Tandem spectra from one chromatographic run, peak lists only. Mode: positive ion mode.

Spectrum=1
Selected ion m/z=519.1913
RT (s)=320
(519.1921 100)
(401.1273 10)
(360.1239 8)
(416.1151 7)
(417.1253 7)
(259.0977 7)
(400.1213 6)
(401.0886 4)
(386.1000 4)
(431.1398 4)
(402.1346 3)
(259.1643 3)
(388.1184 3)
(286.0869 3)
(265.0834 3)
(245.0827 3)
(418.1349 3)
(413.1275 3)
(517.2969 3)
(403.1119 3)
(274.0848 2)
(399.1134 2)
(419.1396 2)
(415.1065 2)
(261.1495 2)
(415.1438 2)
(387.1040 2)
(414.1387 2)

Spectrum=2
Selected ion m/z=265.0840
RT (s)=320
(265.0870 100)
(191.1113 23)
(177.0577 22)
(193.0399 21)
(196.0793 20)
(132.0489 19)
(213.0822 17)
(169.0851 16)
(133.0978 15)
(172.9672 15)
(243.0957 13)
(211.0719 12)
(247.1255 12)
(198.1101 12)
(238.1494 11)
(139.0728 10)
(151.1066 8)

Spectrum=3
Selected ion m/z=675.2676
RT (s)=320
(355.1559 100)
(631.2237 76)
(557.1970 75)
(515.2056 65)
(135.1166 62)
(470.0844 54)
(417.0988 53)
(497.1835 50)
(558.2000 46)
(629.2158 46)
(351.2501 44)
(191.1398 43)
(597.2051 43)
(412.2300 42)
(529.1477 42)
(486.1845 41)
(197.0968 40)
(457.1750 40)
(416.2281 39)
(420.1871 39)
(212.0869 38)
(308.1711 38)
(158.9993 37)
(356.1567 37)
(568.5954 37)
(556.1929 37)
(559.2065 36)
(186.1022 35)

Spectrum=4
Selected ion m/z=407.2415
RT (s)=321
(407.2439 100)
(405.2497 7)
(323.0270 5)
(405.1397 4)
(206.1300 4)
(166.1582 3)
(318.2890 3)
(377.0904 3)
(399.7008 3)
(207.1388 3)
(197.1192 3)
(229.0818 3)
(137.1370 3)
(173.9882 3)
(91.0532 3)
(244.0656 3)
(273.0433 3)
(159.0524 3)
(181.0934 3)
(341.2379 3)
(302.0172 3)
(151.1384 3)
(232.0896 3)
(309.2007 3)
(381.6563 3)
(177.1241 3)
(405.2061 3)
(229.0448 3)

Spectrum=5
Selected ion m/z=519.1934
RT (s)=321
(519.1954 100)
(259.1002 26)
(265.0831 21)
(401.0953 21)
(431.1380 14)
(259.1606 14)
(260.1036 14)
(517.2759 13)
(200.1094 11)
(236.1035 11)
(260.1754 10)
(417.1228 10)
(205.0535 9)
(517.2444 9)
(229.0560 8)
(403.1021 8)
(447.0612 8)
(281.0824 8)
(487.1595 8)
(418.1139 8)
(227.0667 8)
(265.1503 7)
(131.0841 7)
(217.0873 7)
(389.1331 7)
(259.0278 7)
(287.0764 7)
(359.0425 7)

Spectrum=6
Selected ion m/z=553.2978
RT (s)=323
(553.2969 100)
(551.2824 52)
(331.0948 5)
(389.2310 4)
(175.0430 3)
(550.3217 3)
(405.0828 3)
(537.2790 2)
(281.0768 2)
(551.1705 2)
(256.0637 2)
(484.2171 2)
(312.0227 2)
(182.0938 2)
(483.2080 2)
(131.0651 2)
(376.1855 2)
(88.0430 2)
(151.1071 2)
(327.1512 2)
(101.0216 2)
(107.0875 2)
(325.1326 2)
(495.2512 2)
(349.2003 2)
(279.1966 2)
(343.1657 2)
(535.3139 2)

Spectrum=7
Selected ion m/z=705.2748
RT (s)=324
(705.2777 100)
(641.2344 32)
(251.0697 24)
(513.1769 22)
(660.2408 20)
(229.0836 18)
(659.2125 18)
(569.1896 16)
(599.2209 15)
(514.1817 15)
(524.2043 14)
(165.0556 13)
(642.2227 13)
(539.1863 13)
(498.1693 13)
(522.1852 12)
(355.1681 12)
(479.1633 12)
(523.1751 12)
(530.2260 11)
(595.1820 11)
(631.2394 11)
(497.2068 11)
(534.7167 11)
(458.1737 10)
(486.2053 10)
(206.0540 10)
(289.1378 10)

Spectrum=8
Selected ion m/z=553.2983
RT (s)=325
(553.3010 100)
(551.2807 60)
(266.0790 20)
(327.1613 20)
(229.0853 17)
(177.0518 16)
(443.1489 15)
(551.1797 15)
(551.7761 14)
(272.0538 14)
(110.9766 13)
(291.0830 13)
(322.1060 13)
(551.2039 13)
(123.0070 12)
(184.0837 12)
(539.2158 12)
(225.1275 12)
(344.0373 12)
(142.0661 11)
(389.1484 11)
(519.1201 11)
(324.0996 11)
(378.1427 11)
(83.0116 11)
(130.0588 11)
(228.1022 11)
(241.0901 11)

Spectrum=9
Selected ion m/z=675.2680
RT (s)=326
(675.2607 100)
(629.2230 100)
(630.2258 84)
(497.1812 46)
(355.1520 42)
(496.1713 34)
(524.1710 32)
(456.1815 28)
(556.2015 26)
(455.1342 25)
(525.1758 25)
(498.1827 24)
(631.2104 23)
(512.1957 21)
(529.2028 21)
(632.2471 19)
(516.1879 19)
(647.2418 18)
(441.1824 18)
(468.1728 17)
(672.2618 17)
(349.1520 16)
(500.1835 15)
(453.1566 15)
(483.1944 15)
(469.1706 14)
(482.1581 14)
(513.2043 13)

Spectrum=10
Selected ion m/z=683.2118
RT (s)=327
(455.1312 100)
(425.0847 24)
(456.1364 24)
(440.1076 15)
(426.0855 9)
(355.1492 7)
(457.1358 5)
(397.0862 3)
(441.1183 2)

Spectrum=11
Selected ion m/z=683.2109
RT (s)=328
(455.1316 100)
(456.1360 29)
(425.0857 28)
(440.1071 15)
(457.1385 6)
(426.0900 5)
(441.1153 4)
(473.1467 3)

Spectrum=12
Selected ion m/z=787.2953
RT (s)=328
(355.1529 100)
(455.1347 46)
(356.1550 20)
(425.0854 11)
(456.1318 8)
(440.1054 8)
(441.1084 4)
(426.0855 4)
(357.1575 4)
(185.0183 4)
(457.1368 3)

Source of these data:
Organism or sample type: Citrus sinensis
Mass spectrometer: maXis 4G
Preparation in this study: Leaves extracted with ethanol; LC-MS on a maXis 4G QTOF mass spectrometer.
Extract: ethanol
Method: maXis 4G LC-MS
Material: leaf
Title: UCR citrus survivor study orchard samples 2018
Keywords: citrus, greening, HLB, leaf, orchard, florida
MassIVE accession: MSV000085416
